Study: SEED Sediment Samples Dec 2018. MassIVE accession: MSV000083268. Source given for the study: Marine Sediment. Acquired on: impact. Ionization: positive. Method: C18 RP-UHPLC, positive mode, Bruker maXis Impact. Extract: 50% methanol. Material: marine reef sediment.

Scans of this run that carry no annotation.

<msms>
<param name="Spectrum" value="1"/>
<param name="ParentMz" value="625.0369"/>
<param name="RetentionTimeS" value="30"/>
<mz>477.990 540.006 558.017 622.029 623.032</mz>
<abundance>41 108 40 999 178</abundance>
</msms>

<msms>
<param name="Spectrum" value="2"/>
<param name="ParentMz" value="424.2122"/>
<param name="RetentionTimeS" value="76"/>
<mz>170.049 198.044 199.047 216.054 217.057 234.065 283.133 301.144 311.127 329.139</mz>
<abundance>61 896 76 999 84 391 56 60 286 111</abundance>
</msms>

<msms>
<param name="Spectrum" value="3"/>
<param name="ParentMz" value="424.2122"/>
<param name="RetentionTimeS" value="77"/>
<mz>170.048 198.043 199.047 216.054 217.057 234.065 283.133 301.143 311.128 329.138</mz>
<abundance>64 857 81 999 87 380 62 59 330 120</abundance>
</msms>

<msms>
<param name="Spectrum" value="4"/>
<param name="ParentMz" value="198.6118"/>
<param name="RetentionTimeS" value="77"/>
<mz>84.960 96.081 114.090 142.069 151.075 152.039 160.081 170.048 186.022 188.060</mz>
<abundance>464 164 140 172 435 536 185 999 118 701</abundance>
</msms>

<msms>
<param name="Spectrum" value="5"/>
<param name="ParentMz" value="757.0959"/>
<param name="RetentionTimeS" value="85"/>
<mz>136.074 644.009 645.012</mz>
<abundance>146 999 140</abundance>
</msms>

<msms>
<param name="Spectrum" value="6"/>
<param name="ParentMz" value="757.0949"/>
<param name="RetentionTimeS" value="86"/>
<mz>136.073 137.076 644.009 645.013</mz>
<abundance>120 32 999 191</abundance>
</msms>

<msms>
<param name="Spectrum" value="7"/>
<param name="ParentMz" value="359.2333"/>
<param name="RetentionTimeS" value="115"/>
<mz>202.103 237.142 246.148 249.158 250.162 265.122 283.130 301.141 329.138</mz>
<abundance>41 68 483 999 67 115 114 99 33</abundance>
</msms>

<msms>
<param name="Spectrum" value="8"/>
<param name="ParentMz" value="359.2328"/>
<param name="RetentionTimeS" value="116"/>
<mz>100.111 237.145 246.148 247.153 249.158 250.159 265.123 283.134 301.143 311.129</mz>
<abundance>31 80 404 63 999 70 124 142 117 38</abundance>
</msms>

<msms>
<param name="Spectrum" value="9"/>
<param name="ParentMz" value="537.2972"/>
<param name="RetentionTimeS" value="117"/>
<mz>249.156 265.125 283.132 301.146 311.129 312.132 329.139 330.143 491.292 537.296</mz>
<abundance>155 178 130 190 999 148 621 102 175 43</abundance>
</msms>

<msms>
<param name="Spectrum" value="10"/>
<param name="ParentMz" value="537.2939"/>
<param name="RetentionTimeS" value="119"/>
<mz>249.158 265.121 283.132 301.145 311.127 312.133 329.137 330.143 491.292 492.300</mz>
<abundance>201 225 236 224 999 128 576 64 154 54</abundance>
</msms>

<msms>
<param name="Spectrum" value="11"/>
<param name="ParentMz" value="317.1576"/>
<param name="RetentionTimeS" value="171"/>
<mz>212.160 317.157</mz>
<abundance>39 999</abundance>
</msms>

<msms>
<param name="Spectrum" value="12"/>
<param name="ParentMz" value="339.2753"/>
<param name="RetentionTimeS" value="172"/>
<mz>96.082 113.105 114.091 209.167 226.193 227.177 228.179 339.275</mz>
<abundance>117 42 653 46 85 258 44 999</abundance>
</msms>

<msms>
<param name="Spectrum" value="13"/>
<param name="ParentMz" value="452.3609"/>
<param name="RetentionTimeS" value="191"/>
<mz>114.091 209.164 227.172 228.177 340.264 393.208 452.359</mz>
<abundance>159 54 88 44 68 50 999</abundance>
</msms>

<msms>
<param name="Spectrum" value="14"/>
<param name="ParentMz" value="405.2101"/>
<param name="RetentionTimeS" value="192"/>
<mz>347.166 405.211</mz>
<abundance>20 999</abundance>
</msms>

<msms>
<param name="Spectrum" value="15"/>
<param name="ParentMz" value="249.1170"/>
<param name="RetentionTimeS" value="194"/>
<mz>100.991 139.051 145.016 161.064 163.027 183.077 189.043 207.054 227.103 233.070</mz>
<abundance>409 298 855 593 616 318 999 627 317 728</abundance>
</msms>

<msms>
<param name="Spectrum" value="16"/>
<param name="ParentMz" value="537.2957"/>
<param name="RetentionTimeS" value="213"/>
<mz>407.235 425.244 475.327 476.332 491.290 492.292 493.292 537.290</mz>
<abundance>55 35 55 47 999 313 35 105</abundance>
</msms>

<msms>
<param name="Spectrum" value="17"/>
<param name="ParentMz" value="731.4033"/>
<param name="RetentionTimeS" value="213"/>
<mz>475.327 476.321 491.295 731.405</mz>
<abundance>12 10 16 999</abundance>
</msms>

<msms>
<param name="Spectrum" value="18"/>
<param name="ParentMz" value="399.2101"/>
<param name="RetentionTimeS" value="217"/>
<mz>133.089 263.083 399.211</mz>
<abundance>198 208 999</abundance>
</msms>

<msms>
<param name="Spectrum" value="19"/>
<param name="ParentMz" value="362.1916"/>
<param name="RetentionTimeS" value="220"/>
<mz>89.059 133.088 145.018 233.068 302.691 303.188 321.666 330.671 359.684 362.190</mz>
<abundance>96 133 108 94 65 73 73 60 161 999</abundance>
</msms>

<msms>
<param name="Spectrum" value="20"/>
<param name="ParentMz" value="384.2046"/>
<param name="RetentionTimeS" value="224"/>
<mz>89.060 133.087 177.108 384.203</mz>
<abundance>120 120 48 999</abundance>
</msms>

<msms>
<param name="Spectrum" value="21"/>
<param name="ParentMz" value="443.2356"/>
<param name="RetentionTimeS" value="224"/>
<mz>437.235 440.227 440.726 443.235</mz>
<abundance>92 225 111 999</abundance>
</msms>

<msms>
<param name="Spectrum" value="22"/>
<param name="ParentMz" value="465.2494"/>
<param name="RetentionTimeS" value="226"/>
<mz>133.085 305.155 349.184 393.206 405.209 437.230 440.229 462.239 462.739 465.248</mz>
<abundance>38 29 31 42 41 31 47 168 112 999</abundance>
</msms>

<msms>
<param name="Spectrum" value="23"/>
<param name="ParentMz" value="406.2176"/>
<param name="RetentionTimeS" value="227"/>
<mz>89.060 114.091 133.084 189.041 218.095 233.063 252.080 403.207 403.710 406.217</mz>
<abundance>85 59 48 32 33 33 35 38 61 999</abundance>
</msms>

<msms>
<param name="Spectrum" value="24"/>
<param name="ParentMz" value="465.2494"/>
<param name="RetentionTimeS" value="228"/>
<mz>233.072 462.239 462.738 463.324 465.248</mz>
<abundance>33 76 64 999 574</abundance>
</msms>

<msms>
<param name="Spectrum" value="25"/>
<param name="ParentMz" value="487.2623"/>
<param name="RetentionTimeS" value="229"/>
<mz>133.085 349.183 393.213 405.206 437.236 462.241 484.253 484.755 485.260 487.262</mz>
<abundance>36 29 34 20 36 25 116 72 50 999</abundance>
</msms>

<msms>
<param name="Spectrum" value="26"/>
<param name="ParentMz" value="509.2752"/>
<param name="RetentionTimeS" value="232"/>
<mz>89.059 133.087 349.186 393.208 437.241 481.259 506.266 506.769 507.274 509.274</mz>
<abundance>21 28 20 42 17 26 102 67 25 999</abundance>
</msms>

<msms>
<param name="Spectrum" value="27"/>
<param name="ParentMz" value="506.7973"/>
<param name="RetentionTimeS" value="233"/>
<mz>89.059 177.112 281.049 299.056 393.207 437.230 484.748 493.260 505.259</mz>
<abundance>644 943 448 474 999 582 824 458 443</abundance>
</msms>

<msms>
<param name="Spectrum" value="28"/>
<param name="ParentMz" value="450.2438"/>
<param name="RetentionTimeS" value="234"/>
<mz>89.059 133.085 177.110 447.238 447.737 448.240 450.244</mz>
<abundance>69 42 49 72 82 33 999</abundance>
</msms>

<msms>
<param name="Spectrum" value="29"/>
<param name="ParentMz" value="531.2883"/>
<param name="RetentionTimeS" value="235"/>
<mz>133.085 187.099 349.184 393.221 481.266 493.260 528.279 528.783 529.278 531.288</mz>
<abundance>17 18 26 20 27 19 75 37 26 999</abundance>
</msms>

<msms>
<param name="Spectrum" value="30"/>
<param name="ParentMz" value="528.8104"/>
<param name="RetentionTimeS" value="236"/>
<mz>101.061 277.110 437.245 449.248 481.259 527.239</mz>
<abundance>846 612 583 554 999 583</abundance>
</msms>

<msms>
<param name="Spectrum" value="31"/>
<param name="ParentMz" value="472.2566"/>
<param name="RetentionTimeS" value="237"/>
<mz>89.061 133.083 177.109 196.088 469.253 472.257</mz>
<abundance>32 46 41 38 40 999</abundance>
</msms>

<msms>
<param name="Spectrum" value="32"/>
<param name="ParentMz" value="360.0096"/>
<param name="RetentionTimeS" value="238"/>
<mz>228.140 237.144 279.176 332.215 332.719 333.219 341.226 341.725 350.228 350.730</mz>
<abundance>129 217 107 290 158 94 594 288 999 444</abundance>
</msms>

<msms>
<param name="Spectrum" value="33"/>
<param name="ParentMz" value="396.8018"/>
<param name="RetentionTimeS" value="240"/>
<mz>96.082 113.106 114.091 171.099 208.181 209.164 226.192 227.174 228.163 322.252</mz>
<abundance>66 91 999 94 65 279 88 85 117 92</abundance>
</msms>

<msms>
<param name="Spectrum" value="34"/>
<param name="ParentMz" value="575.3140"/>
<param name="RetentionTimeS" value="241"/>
<mz>210.151 525.293 573.336 575.314</mz>
<abundance>31 31 26 999</abundance>
</msms>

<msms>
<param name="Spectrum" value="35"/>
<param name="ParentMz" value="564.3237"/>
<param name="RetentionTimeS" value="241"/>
<mz>133.086 481.269</mz>
<abundance>999 435</abundance>
</msms>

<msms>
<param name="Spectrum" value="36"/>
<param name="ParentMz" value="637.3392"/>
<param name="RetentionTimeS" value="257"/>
<mz>591.329 635.331 637.340</mz>
<abundance>17 18 999</abundance>
</msms>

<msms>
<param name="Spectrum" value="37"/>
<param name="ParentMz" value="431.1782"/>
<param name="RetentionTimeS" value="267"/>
<mz>124.937 142.949 185.115 287.063 288.066 431.178</mz>
<abundance>142 6 42 132 12 999</abundance>
</msms>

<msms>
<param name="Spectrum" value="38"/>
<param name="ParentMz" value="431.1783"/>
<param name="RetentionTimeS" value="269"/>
<mz>124.937 142.948 185.114 287.063 288.068 431.178</mz>
<abundance>144 6 48 134 15 999</abundance>
</msms>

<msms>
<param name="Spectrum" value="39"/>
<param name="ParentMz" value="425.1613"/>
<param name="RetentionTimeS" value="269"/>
<mz>136.930 162.946 171.099 217.062 275.099 281.046 299.057 317.063 325.074 425.160</mz>
<abundance>38 51 114 60 44 228 281 51 106 999</abundance>
</msms>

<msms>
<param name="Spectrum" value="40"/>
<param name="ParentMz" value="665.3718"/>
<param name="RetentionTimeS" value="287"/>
<mz>622.028 662.418 665.371</mz>
<abundance>105 46 999</abundance>
</msms>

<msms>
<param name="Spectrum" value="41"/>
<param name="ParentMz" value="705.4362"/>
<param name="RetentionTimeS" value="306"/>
<mz>644.003 703.413 705.441</mz>
<abundance>75 55 999</abundance>
</msms>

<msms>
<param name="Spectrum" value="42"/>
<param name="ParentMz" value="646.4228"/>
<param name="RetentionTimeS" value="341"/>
<mz>323.257 643.409 644.012 646.422</mz>
<abundance>183 69 59 999</abundance>
</msms>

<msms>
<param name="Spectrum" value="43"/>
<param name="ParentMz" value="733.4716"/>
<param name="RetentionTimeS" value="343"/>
<mz>730.440 731.463 733.470</mz>
<abundance>34 45 999</abundance>
</msms>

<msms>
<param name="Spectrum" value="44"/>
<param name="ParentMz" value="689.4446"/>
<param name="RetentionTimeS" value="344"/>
<mz>323.265 324.261 686.422 687.433 689.443</mz>
<abundance>46 13 20 37 999</abundance>
</msms>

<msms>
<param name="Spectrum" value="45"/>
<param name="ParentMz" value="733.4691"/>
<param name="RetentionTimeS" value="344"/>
<mz>323.258 731.457 733.469</mz>
<abundance>38 54 999</abundance>
</msms>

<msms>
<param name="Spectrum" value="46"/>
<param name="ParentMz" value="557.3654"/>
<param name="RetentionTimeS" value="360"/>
<mz>128.955 303.141 304.152 555.350 557.365</mz>
<abundance>40 126 27 253 999</abundance>
</msms>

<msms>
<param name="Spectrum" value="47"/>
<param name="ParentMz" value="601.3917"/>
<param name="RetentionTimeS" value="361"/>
<mz>321.244 347.168 599.375 601.392</mz>
<abundance>30 29 439 999</abundance>
</msms>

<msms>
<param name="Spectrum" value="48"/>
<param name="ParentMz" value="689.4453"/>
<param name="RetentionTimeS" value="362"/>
<mz>226.951 687.428 689.446</mz>
<abundance>35 528 999</abundance>
</msms>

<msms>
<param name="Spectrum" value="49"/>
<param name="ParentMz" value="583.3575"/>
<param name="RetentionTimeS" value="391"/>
<mz>81.070 89.061 133.089 252.895 307.263 580.335 581.336 583.358</mz>
<abundance>43 115 46 40 81 41 50 999</abundance>
</msms>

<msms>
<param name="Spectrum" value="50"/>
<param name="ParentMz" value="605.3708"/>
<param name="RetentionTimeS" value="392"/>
<mz>89.059 133.086 307.265 308.261 539.819 602.371 602.879 603.399 605.367</mz>
<abundance>49 44 86 39 57 37 36 52 999</abundance>
</msms>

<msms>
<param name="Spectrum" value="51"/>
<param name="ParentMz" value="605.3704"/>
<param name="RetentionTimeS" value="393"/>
<mz>133.083 245.222 262.921 307.262 308.270 602.351 605.369</mz>
<abundance>34 31 80 112 52 45 999</abundance>
</msms>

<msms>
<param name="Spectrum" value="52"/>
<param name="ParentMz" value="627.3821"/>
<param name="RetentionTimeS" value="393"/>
<mz>307.262 542.003 560.018 561.856 623.936 624.032 624.368 625.033 625.373 627.382</mz>
<abundance>100 33 31 47 30 487 29 65 66 999</abundance>
</msms>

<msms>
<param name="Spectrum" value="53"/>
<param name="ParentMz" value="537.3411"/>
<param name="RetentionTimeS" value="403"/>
<mz>200.953 262.921 343.219 537.340</mz>
<abundance>46 73 95 999</abundance>
</msms>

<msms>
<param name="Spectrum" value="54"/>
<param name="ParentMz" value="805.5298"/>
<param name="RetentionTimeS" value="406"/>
<mz>803.519 805.529</mz>
<abundance>6 999</abundance>
</msms>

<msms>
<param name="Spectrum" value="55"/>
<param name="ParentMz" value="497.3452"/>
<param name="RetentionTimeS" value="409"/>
<mz>158.964 497.347</mz>
<abundance>59 999</abundance>
</msms>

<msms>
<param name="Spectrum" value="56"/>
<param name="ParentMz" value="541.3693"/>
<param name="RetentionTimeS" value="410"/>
<mz>538.338 539.359 541.372</mz>
<abundance>32 51 999</abundance>
</msms>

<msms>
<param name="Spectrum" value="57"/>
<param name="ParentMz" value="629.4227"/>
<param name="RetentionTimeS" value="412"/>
<mz>218.921 226.952 227.200 627.391 629.423</mz>
<abundance>20 18 13 27 999</abundance>
</msms>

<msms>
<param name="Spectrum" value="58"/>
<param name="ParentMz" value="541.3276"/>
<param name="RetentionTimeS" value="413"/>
<mz>89.059 200.954 227.201 228.207 475.287 538.832 541.328</mz>
<abundance>10 30 68 19 20 13 999</abundance>
</msms>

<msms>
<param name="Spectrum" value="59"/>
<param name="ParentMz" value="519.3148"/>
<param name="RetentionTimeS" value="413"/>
<mz>97.102 227.201 228.203 257.144 275.154 453.271 475.451 516.301 517.319 519.314</mz>
<abundance>9 127 19 10 10 8 8 12 8 999</abundance>
</msms>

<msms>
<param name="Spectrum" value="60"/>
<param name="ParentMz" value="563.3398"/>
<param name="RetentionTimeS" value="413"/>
<mz>80.948 226.954 227.199 228.207 453.272 497.299 497.806 561.352 561.397 563.341</mz>
<abundance>39 40 47 42 35 133 59 38 52 999</abundance>
</msms>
